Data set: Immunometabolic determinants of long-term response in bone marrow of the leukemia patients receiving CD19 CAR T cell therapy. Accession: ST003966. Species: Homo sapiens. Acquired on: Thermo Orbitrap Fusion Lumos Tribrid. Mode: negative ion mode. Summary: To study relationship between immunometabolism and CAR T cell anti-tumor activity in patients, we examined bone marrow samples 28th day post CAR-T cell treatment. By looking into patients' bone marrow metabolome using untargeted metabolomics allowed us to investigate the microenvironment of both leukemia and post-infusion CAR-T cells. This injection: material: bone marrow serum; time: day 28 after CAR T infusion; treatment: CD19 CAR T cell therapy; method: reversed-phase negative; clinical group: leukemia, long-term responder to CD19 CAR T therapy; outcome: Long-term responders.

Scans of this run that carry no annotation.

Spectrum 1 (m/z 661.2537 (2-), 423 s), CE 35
104.0351|104
127.0510|167
128.0350|159
137.0717|136
166.0619|102
167.0459|202
184.0724|338
265.1299|685
266.1331|181
283.1403|999
284.1435|258
397.1832|356
398.1859|154
504.2241|78
536.2136|168
537.2166|169
609.2287|109
643.7430|101
652.7481|942
653.2473|479
653.7480|104
662.7554|302

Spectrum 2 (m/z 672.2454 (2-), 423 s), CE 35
113.0352|27
127.0508|32
137.0714|32
166.0617|21
167.0455|29
178.2951|36
184.0721|41
250.0439|21
265.1295|271
283.1400|336
335.0963|22
397.1826|116
501.1738|35
504.2238|27
558.1952|82
588.2060|38
663.2375|222
663.7366|82
672.2424|999
802.2602|28
899.2744|22
929.2885|22

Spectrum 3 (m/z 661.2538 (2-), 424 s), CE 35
104.0347|68
127.0505|161
128.0352|86
137.0712|81
167.0455|139
178.2914|239
178.3020|206
184.0719|240
265.1295|506
266.1321|187
283.1398|714
284.1432|244
380.1560|67
397.1824|177
398.1853|145
536.2148|89
537.2170|68
644.2399|84
653.2476|716
653.7463|334
662.7548|999
663.2556|140

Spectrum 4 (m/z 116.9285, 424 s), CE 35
71.0498|26
73.0290|61
99.9252|999
116.9279|624

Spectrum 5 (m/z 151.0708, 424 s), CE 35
44.9978|41
49.8992|29
82.9934|40
86.0509|346
88.0665|999
106.0770|670
151.0700|121

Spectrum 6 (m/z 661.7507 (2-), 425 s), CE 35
96.0087|42
127.0509|55
128.0349|49
137.0717|60
167.0457|95
178.2915|58
178.3018|50
184.0722|129
265.1297|346
283.1401|456
284.1431|41
380.1563|52
397.1831|120
504.2240|53
536.2134|102
566.2239|68
643.7345|42
652.2466|162
652.7404|336
653.2413|116
661.7472|999
907.3076|55

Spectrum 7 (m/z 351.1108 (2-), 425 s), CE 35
96.9595|61
126.0554|181
130.0503|132
195.1130|30
213.1234|302
236.0706|41
251.0815|35
257.1131|56
261.0659|27
278.0684|103
279.0760|999
280.0793|109
351.1094|143
445.1063|221
446.1093|35

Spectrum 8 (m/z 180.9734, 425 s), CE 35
44.9977|999
49.0035|255
66.9985|29
68.9953|131
90.9038|38
92.9194|169
92.9933|424
104.9953|26
112.9849|52
132.9899|24
136.9829|169

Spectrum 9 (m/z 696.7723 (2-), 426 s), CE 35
127.0510|52
128.0350|35
137.0717|42
166.0618|20
167.0459|57
184.0723|72
265.1299|238
283.1403|351
284.1434|25
313.1304|25
331.1408|49
397.1834|138
496.2192|20
550.2298|21
607.2515|148
608.2539|45
609.2266|43
637.2617|61
679.2602|23
687.7652|209
688.2653|157
696.7703|999

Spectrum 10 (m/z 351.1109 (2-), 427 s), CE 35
96.9595|62
126.0554|201
130.0503|140
178.2927|35
195.1129|37
213.1235|327
214.1267|43
236.0706|43
251.0815|34
257.1130|48
261.0658|29
278.0685|98
279.0761|999
280.0795|189
351.1094|126
445.1063|205
446.1095|66

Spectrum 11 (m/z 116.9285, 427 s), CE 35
73.0291|59
99.9252|999
116.9279|568

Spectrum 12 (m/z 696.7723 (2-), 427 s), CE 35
127.0508|150
128.0348|103
137.0715|152
167.0456|178
178.2950|159
184.0721|176
265.1297|716
266.1328|127
283.1400|999
284.1430|201
331.1403|114
380.1559|99
397.1830|270
607.2514|302
608.2533|228
637.2616|157
638.2656|93
679.2546|116
679.7552|91
688.2617|810
688.7617|478
689.2621|194

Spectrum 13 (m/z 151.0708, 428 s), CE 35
40.9398|24
43.9232|26
44.9628|27
54.9986|31
56.0282|25
86.0508|318
88.0665|999
92.0154|26
106.0770|597
151.0701|110

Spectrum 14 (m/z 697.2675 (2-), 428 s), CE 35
96.0087|46
127.0509|60
128.0349|43
137.0716|64
167.0457|74
184.0721|63
265.1297|304
266.1330|31
283.1400|475
284.1432|44
331.1404|46
380.1563|59
397.1830|71
607.2509|163
608.2534|41
637.2613|85
679.2526|51
679.7519|39
688.2571|339
688.7583|256
697.2626|999
978.3448|35

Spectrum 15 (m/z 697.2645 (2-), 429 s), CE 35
96.0087|106
127.0508|125
128.0348|87
137.0715|119
167.0457|140
184.0721|118
265.1297|580
266.1330|176
283.1401|844
284.1433|253
331.1404|90
380.1563|135
607.2511|192
608.2538|205
637.2617|116
638.2645|130
679.7531|153
688.7589|999
689.2601|508
689.7606|133
698.7662|450
979.3491|88

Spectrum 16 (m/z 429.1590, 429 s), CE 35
96.9595|999
429.1574|33

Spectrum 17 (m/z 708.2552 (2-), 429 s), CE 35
96.0087|37
127.0508|42
137.0715|47
149.6026|32
149.6121|52
149.6220|64
149.6321|49
167.0455|38
265.1296|220
283.1401|349
284.1437|32
297.0845|30
380.1561|52
398.1671|29
444.1541|43
607.2503|38
629.2325|100
659.2434|32
699.2479|245
699.7491|216
708.2532|999
1000.3300|33

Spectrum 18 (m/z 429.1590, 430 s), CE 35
96.9595|999
97.9589|42
98.9553|70

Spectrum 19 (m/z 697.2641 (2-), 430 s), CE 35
96.0085|121
127.0506|103
137.0712|112
149.6025|144
149.6118|235
149.6219|294
149.6317|200
149.6411|114
178.2955|103
265.1292|497
266.1327|225
283.1398|831
284.1427|311
607.2514|148
608.2534|227
609.2562|160
639.2672|108
680.2542|115
689.2595|999
689.7598|445
698.7660|966
699.2668|326

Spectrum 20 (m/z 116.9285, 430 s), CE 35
73.0290|59
99.9252|999
116.9279|559

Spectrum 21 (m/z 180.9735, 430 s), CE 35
44.9977|999
46.9879|23
49.0035|290
66.9987|33
67.0185|29
68.9953|164
90.9038|32
92.9194|171
92.9932|470
94.9934|32
104.9953|32
112.9849|52
132.9898|23
136.9828|194

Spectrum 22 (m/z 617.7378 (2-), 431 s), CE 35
96.0088|20
127.0509|63
128.0349|57
137.0716|38
164.0713|63
166.0618|30
167.0457|46
178.2940|21
184.0722|70
194.0930|18
238.0827|27
265.1298|228
283.1402|318
397.1831|130
479.1926|148
599.7260|23
608.2351|35
608.7308|239
609.2289|101
617.7355|999
723.2614|40
820.2766|33

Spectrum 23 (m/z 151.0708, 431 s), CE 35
44.9978|33
82.9935|33
86.0508|367
88.0665|999
102.9998|34
106.0769|618
147.9598|55
151.0701|83

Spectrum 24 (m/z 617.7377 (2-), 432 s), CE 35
127.0510|253
128.0350|186
137.0717|152
164.0713|215
166.0618|125
167.0458|189
184.0723|240
265.1299|740
266.1330|220
283.1402|999
284.1435|302
397.1831|338
398.1859|172
479.1924|312
480.1953|274
600.2262|89
609.2321|995
609.7320|382
610.2315|138
619.2394|164
724.2638|100
821.2800|109

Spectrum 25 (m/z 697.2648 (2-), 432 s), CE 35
96.0087|60
127.0507|67
128.0348|49
137.0716|77
167.0456|76
178.3008|75
184.0719|66
265.1297|381
283.1400|582
284.1431|56
331.1396|59
380.1560|115
607.2505|167
608.2517|65
637.2608|115
679.2513|51
679.7449|75
688.2567|291
688.7527|420
689.2537|243
697.2619|999
864.2996|51

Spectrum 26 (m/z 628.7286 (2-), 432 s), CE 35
96.0088|17
127.0508|37
137.0715|43
164.0712|17
167.0456|36
178.2935|26
184.0721|35
194.0928|16
206.0540|31
265.1297|242
283.1400|278
335.0964|18
397.1830|97
444.1528|38
501.1740|168
519.1844|18
619.7214|214
620.2203|71
628.7260|999
648.2253|29
745.2419|61
842.2579|36

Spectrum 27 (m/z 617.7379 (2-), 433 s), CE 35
127.0509|165
128.0349|137
137.0717|107
164.0713|140
166.0618|85
167.0458|113
184.0722|154
265.1298|448
266.1329|189
283.1401|579
284.1433|258
285.1453|76
397.1830|186
398.1857|126
479.1920|152
480.1952|178
481.1980|97
609.2337|76
609.7332|744
610.2330|340
619.2390|999
619.7404|77

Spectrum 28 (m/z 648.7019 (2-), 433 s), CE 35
127.0509|112
137.0717|117
178.2967|167
265.1299|606
283.1402|859
397.1831|337
479.1924|167
523.1088|227
591.1356|115
621.1855|122
621.6841|701
622.1846|286
630.1912|115
630.6893|999
631.1904|275
634.1395|137
635.1284|200
639.6945|707
640.1948|211
648.6997|774
653.1394|141
846.1832|179

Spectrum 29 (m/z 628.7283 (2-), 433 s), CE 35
127.0508|123
137.0716|145
167.0457|109
184.0722|125
206.0541|85
265.1297|691
266.1329|210
283.1401|999
284.1434|307
397.1831|326
398.1859|137
444.1534|94
445.1568|67
501.1743|355
502.1772|303
620.2231|884
620.7233|455
631.2194|135
728.2300|61
745.2433|113
746.2455|191
843.2613|120

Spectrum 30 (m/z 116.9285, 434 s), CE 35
73.0290|56
99.9252|999
116.9279|552

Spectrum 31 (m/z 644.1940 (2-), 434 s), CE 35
127.0505|29
137.0714|20
166.0613|18
167.0453|22
178.2914|36
178.3014|31
184.0720|33
265.1293|133
283.1398|192
380.1561|19
397.1827|59
434.0750|32
479.1923|29
533.1102|40
548.1583|27
600.2032|18
613.1902|33
622.1960|251
622.6977|80
635.1860|82
635.6867|61
644.1915|999

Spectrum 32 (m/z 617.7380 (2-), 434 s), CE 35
127.0506|61
128.0349|51
137.0716|39
164.0707|35
178.2919|140
178.3018|101
184.0717|70
265.1294|147
266.1321|72
283.1396|146
284.1427|122
285.1436|47
397.1827|76
398.1864|39
479.1933|36
480.1950|64
481.1976|50
610.2330|304
610.7343|69
619.2391|999
619.7401|299
675.2913|32

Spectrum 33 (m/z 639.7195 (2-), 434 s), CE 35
127.0508|31
137.0715|45
167.0456|29
178.2989|100
184.0721|30
206.0538|34
250.0435|23
265.1296|215
283.1399|249
397.1828|90
444.1538|29
479.1916|27
501.1739|155
523.1560|29
629.7137|60
630.2148|26
630.7114|43
631.2100|23
639.7168|999
652.1981|36
670.2078|26
767.2245|58

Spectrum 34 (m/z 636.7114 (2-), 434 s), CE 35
127.0506|41
137.0714|40
178.2912|72
178.3011|87
184.0721|37
265.1293|200
283.1398|279
397.1821|88
466.0874|33
479.1934|34
517.1409|83
609.2262|46
617.7345|31
618.2363|51
627.7047|55
628.1969|34
636.7095|999
646.1837|62
664.1935|47
744.1865|30
761.2075|91
858.2257|39

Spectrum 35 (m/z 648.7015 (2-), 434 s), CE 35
137.0714|101
178.2993|249
184.0720|85
265.1293|463
283.1398|707
284.1431|179
397.1826|291
479.1927|102
480.1948|83
523.1085|122
524.1093|131
622.1849|589
622.6846|413
631.1895|999
631.6893|531
635.1321|137
636.1304|85
640.1937|708
640.6953|391
653.1482|96
654.1398|113
847.1877|150

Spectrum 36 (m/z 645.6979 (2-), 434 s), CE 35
137.0715|50
149.5911|39
149.6003|58
149.6093|136
149.6195|208
149.6295|164
149.6389|90
149.6476|48
149.6570|50
178.2971|69
233.3025|38
265.1295|253
266.1323|60
283.1400|300
284.1426|67
397.1827|95
533.1087|46
623.1991|128
636.1895|131
636.6884|98
637.1799|38
645.6956|999

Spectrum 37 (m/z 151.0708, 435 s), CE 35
44.9978|49
86.0509|312
88.0665|999
90.0647|35
91.0310|32
106.0770|642
151.0699|115

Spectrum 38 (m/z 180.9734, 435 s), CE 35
44.9977|999
49.0035|256
66.9985|25
67.0185|29
68.9953|160
90.9040|32
92.9195|157
92.9932|388
94.9935|31
104.9953|28
112.9850|59
132.9900|21
136.9828|168
180.9726|22

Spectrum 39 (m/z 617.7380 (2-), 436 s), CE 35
96.0088|80
127.0509|211
128.0349|141
137.0717|125
164.0713|161
166.0617|92
167.0458|133
184.0722|157
265.1298|698
283.1401|986
380.1563|108
397.1830|257
479.1922|416
600.2178|104
608.2346|121
608.7303|226
609.2246|846
609.7247|172
617.7354|999
706.2350|104
723.2610|106
820.2763|141

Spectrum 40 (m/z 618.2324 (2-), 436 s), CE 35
96.0088|37
127.0510|86
128.0349|62
137.0717|61
164.0713|67
167.0458|64
184.0723|75
238.0828|33
265.1299|324
283.1402|478
380.1565|64
397.1834|100
479.1927|192
600.2180|50
608.2357|64
608.7313|97
609.2247|405
609.7253|84
618.2303|999
706.2352|45
723.2616|52
820.2776|89

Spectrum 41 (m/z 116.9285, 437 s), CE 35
73.0290|57
99.9252|999
116.9279|590

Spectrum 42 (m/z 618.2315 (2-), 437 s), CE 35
96.0088|126
127.0509|209
128.0348|155
137.0715|152
164.0713|127
167.0457|132
178.2977|228
184.0721|164
265.1296|687
266.1327|234
283.1400|999
284.1433|291
380.1562|126
397.1830|148
479.1918|271
480.1954|215
600.7188|103
601.2205|125
609.2341|110
609.7244|993
610.2256|591
821.2786|130

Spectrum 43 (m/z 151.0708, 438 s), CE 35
44.9979|52
53.0686|35
86.0509|407
88.0665|999
106.0770|719
151.0700|126

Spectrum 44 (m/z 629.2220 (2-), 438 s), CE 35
96.0087|42
127.0509|61
137.0713|75
167.0455|61
178.2966|395
265.1295|307
271.7902|42
283.1400|504
314.4034|56
353.2610|41
397.1826|109
444.1546|58
501.1747|219
519.1821|46
522.3864|41
619.7224|143
620.2145|339
620.7166|87
629.2224|999
745.2427|70
746.2383|51
824.3312|45

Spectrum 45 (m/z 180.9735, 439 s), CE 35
44.9977|999
49.0035|231
49.0080|29
66.9987|31
68.9953|119
69.0228|21
90.9039|25
90.9932|21
92.9194|124
92.9933|449
94.9935|29
104.9953|25
112.9850|41
132.9899|21
136.9830|206

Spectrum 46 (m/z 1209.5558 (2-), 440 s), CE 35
113.0350|65
149.6076|72
149.6171|124
149.6268|111
149.6364|61
331.1400|117
524.3191|90
542.1978|67
549.3136|65
566.3401|448
567.3412|111
591.2632|79
669.2261|51
687.2355|122
717.2466|225
718.2483|53
925.4902|153
1118.0016|75
1200.5458|418
1201.0471|454
1201.5470|416
1209.5503|999

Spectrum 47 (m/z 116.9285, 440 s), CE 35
71.0498|23
73.0290|64
99.9252|999
116.9279|530

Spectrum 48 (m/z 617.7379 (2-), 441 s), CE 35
127.0510|55
128.0347|56
137.0714|56
149.6007|71
149.6099|136
149.6195|191
149.6292|143
149.6386|81
164.0709|47
167.0453|54
178.2967|49
184.0719|64
187.0063|66
238.0821|43
265.1293|263
283.1398|330
397.1834|114
479.1918|160
608.7310|226
609.2271|177
617.7355|999
723.2628|39

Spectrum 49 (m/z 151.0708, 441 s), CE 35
40.9843|34
53.0708|35
64.9084|34
86.0508|379
88.0665|999
93.0343|34
106.0770|662
129.0367|37
151.0703|102

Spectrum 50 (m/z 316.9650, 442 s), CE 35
65.0762|26
73.0292|29
79.9569|268
80.9647|68
87.0084|35
99.0447|30
107.0497|999
112.9850|38
116.9951|29
128.9953|35
149.0012|40
164.9962|45
169.0073|46
172.9855|32
186.9296|25
187.0062|827
192.9907|45
209.0126|60
237.0071|38
260.2789|27

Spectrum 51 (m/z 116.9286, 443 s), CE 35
71.0497|60
73.0291|116
100.9254|999

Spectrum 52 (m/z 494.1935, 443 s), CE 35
134.0606|442
148.0760|762
152.0708|209
166.0872|238
180.0657|885
187.0062|655
187.0867|538
194.0810|336
225.8836|180
237.1028|234
239.1178|724
241.1344|329
255.1132|177
257.1289|481
267.1485|334
267.8148|196
268.1284|186
303.0921|307
432.1918|999

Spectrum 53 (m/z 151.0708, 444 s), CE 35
50.9027|32
86.0509|333
88.0665|999
93.0339|42
106.0770|689
122.9125|33
131.9005|35
146.9815|37
149.1965|35
151.0700|93

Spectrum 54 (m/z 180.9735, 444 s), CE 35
44.9977|999
49.0035|310
68.9953|146
72.0081|23
90.9039|28
92.9195|109
92.9932|434
94.9935|37
96.9885|21
104.9951|30
112.9852|46
132.9906|28
136.9828|159
141.9239|21

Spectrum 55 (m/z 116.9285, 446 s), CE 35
73.0290|53
99.9252|999
116.9279|554

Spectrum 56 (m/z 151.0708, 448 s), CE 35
55.0342|38
82.9935|39
86.0508|449
88.0665|999
96.0210|107
106.0769|681
111.0047|45
114.0864|34
151.0701|94

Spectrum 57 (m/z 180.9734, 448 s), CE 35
44.9977|999
49.0035|226
66.9984|21
68.9953|112
90.9039|25
92.9194|148
92.9932|416
94.9935|21
112.9850|64
132.9901|33
136.9829|159

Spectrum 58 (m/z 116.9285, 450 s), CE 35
71.0498|21
73.0290|56
99.9252|999
116.9279|637

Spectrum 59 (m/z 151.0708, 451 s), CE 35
44.9978|51
86.0508|364
88.0665|999
90.9985|39
106.0770|596
107.0499|44
111.1246|33
151.0701|126

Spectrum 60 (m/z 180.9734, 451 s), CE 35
44.9977|999
49.0035|265
66.9985|47
68.9953|132
92.9194|134
92.9932|401
94.9932|41
104.9951|32
112.9849|53
132.9897|22
136.9828|207

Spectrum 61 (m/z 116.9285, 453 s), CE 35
73.0290|57
99.9252|999
116.9279|608

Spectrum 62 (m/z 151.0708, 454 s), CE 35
76.8967|28
86.0508|410
88.0665|999
90.9984|41
106.0770|660
107.0006|34
115.9660|34
146.0864|30
151.0701|77

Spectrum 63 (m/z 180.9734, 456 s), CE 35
44.9977|999
49.0035|293
53.9415|21
66.9986|32
68.9953|204
70.9935|21
90.9039|34
92.9194|130
92.9932|405
94.9933|32
104.9951|38
112.9850|43
132.9900|44
136.9829|207
